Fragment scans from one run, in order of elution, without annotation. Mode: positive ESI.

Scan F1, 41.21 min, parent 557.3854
445.5041 84
496.5985 44
499.6037 88
500.5909 129
501.4772 1000
521.5905 44
538.7052 360
539.6597 616
540.5656 117

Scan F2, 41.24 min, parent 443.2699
387.3471 1000
387.9644 62
425.4907 98

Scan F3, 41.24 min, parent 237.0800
116.9681 520
134.9786 75
195.0360 1000
237.0829 150

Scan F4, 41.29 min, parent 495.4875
185.2309 315
308.3684 443
309.3764 436
366.4474 395
435.4225 145
439.3686 296
459.5376 93
476.6520 99
477.5505 1000
478.4924 159

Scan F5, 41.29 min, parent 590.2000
109.1017 22
133.0860 53
140.1431 21
167.9559 20
211.2622 18
261.2647 17
308.8995 21
461.2435 20
529.4525 23
590.1951 1000

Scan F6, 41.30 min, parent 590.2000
505.6556 93
529.7527 169
530.6405 229
531.5875 148
532.7454 177
533.7168 200
534.6629 128
571.7192 788
572.7100 913
573.6527 1000

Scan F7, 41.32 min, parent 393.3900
97.1271 49
109.0893 65
137.1296 58
151.1688 87
281.2852 70
295.3691 77
333.3665 48
337.2594 80
347.3383 59
376.4071 1000

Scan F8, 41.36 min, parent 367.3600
123.1358 413
138.9748 238
153.2024 253
185.2207 433
205.2444 214
213.2496 432
241.2151 1000
249.3042 267
297.3416 627
307.3384 303

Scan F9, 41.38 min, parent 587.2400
211.1776 91
212.2572 62
342.1508 51
529.7083 73
568.4883 141
570.0595 1000

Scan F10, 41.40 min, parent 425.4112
141.1845 88
309.3314 43
341.3559 54
365.3663 91
367.3914 60
369.3818 211
389.4695 140
394.4767 52
407.4855 1000
408.4949 518

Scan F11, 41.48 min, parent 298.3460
280.3017 21
298.3467 1000

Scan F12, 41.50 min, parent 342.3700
82.0127 223
99.0734 225
261.2161 390
270.2928 574
283.2823 1000
286.2276 446
286.9722 344
299.2257 423
327.3146 360
333.8807 451

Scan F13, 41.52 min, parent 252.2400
140.1814 185
180.2206 1000
180.9253 53

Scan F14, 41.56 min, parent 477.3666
403.4834 54
419.4945 78
421.4415 275
431.5242 80
445.4987 58
447.6659 71
458.5294 217
459.5634 1000
460.5547 122
461.5519 73

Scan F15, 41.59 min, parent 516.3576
394.4488 81
453.6614 89
459.5094 122
460.4409 876
470.6735 103
471.6732 82
484.6862 73
486.6591 128
498.5983 1000
499.5282 429

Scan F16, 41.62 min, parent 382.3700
109.1391 1000
112.0295 724
169.9467 512
356.0810 803
362.6539 586

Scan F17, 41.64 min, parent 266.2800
151.1597 119
166.1852 537
167.1928 704
169.1495 95
180.2224 1000
181.1162 82
208.2545 162
209.2459 705
248.2652 403
249.2775 264

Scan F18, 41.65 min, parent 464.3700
406.4992 59
417.4923 45
418.7055 106
419.5000 1000
447.4690 188

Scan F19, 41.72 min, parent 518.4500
363.4304 132
364.4489 66
405.4308 349
406.4433 1000
473.5687 40
500.6118 222
501.5489 178
502.6501 75
503.5664 67

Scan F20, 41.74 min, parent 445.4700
132.1384 1000
193.0860 68
314.3419 345
377.3182 67

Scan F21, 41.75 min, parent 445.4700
132.1480 1000
193.1394 56
315.0406 125
377.4502 288
388.4470 58
389.3857 185
409.4481 42
427.5114 639
428.4230 66
429.2227 247

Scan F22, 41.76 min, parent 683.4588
140.1434 67
146.9818 89
155.0102 63
300.3274 73
314.3417 831
370.4038 1000
500.4440 606
624.4363 280

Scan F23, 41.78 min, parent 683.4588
371.1906 75
609.6494 52
623.7598 103
624.6277 1000
625.6443 138
627.6562 72
638.9108 86
664.8262 173
665.7910 283
666.6786 97

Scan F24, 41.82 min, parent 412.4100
217.2304 153
301.3016 372
325.1919 121
336.6762 124
340.3888 125
353.4149 259
365.7954 163
370.7128 148
378.7259 127
395.4592 1000

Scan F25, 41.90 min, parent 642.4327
227.2003 96
255.2315 142
314.3419 365
315.3450 244
328.3575 1000
329.3608 684
372.2299 56
514.0355 56
528.1435 59
540.4204 54

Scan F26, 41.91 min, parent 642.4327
329.4104 150
413.4520 129
457.5446 73
501.4683 407
519.4507 1000
584.5863 70
607.6349 56
623.6663 57
624.7366 312
625.5770 993

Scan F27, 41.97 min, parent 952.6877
227.2480 663
227.8886 55
255.3080 1000
256.0281 124
934.9431 43
935.9224 235

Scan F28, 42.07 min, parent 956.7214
227.2520 646
255.2856 1000
359.3262 47
387.3885 43
939.9028 99

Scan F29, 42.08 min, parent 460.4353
113.0210 231
131.0968 1000
146.1558 54
191.2268 42
195.0783 155
400.3333 82
415.4348 64
441.5089 81
442.5251 286
443.4416 111

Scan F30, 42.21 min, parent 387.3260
173.1855 97
201.1595 1000
201.8884 42
217.2134 105
219.1511 135
243.2491 170
331.3121 116
370.4178 46

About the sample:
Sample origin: Homo sapiens
Instrument: LTQ Orbitrap Velos
Method: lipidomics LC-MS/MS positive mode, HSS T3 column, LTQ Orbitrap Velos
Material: primary human airway epithelial cells
Treatment: icMERS-CoV infection
Time: 12 h
Study: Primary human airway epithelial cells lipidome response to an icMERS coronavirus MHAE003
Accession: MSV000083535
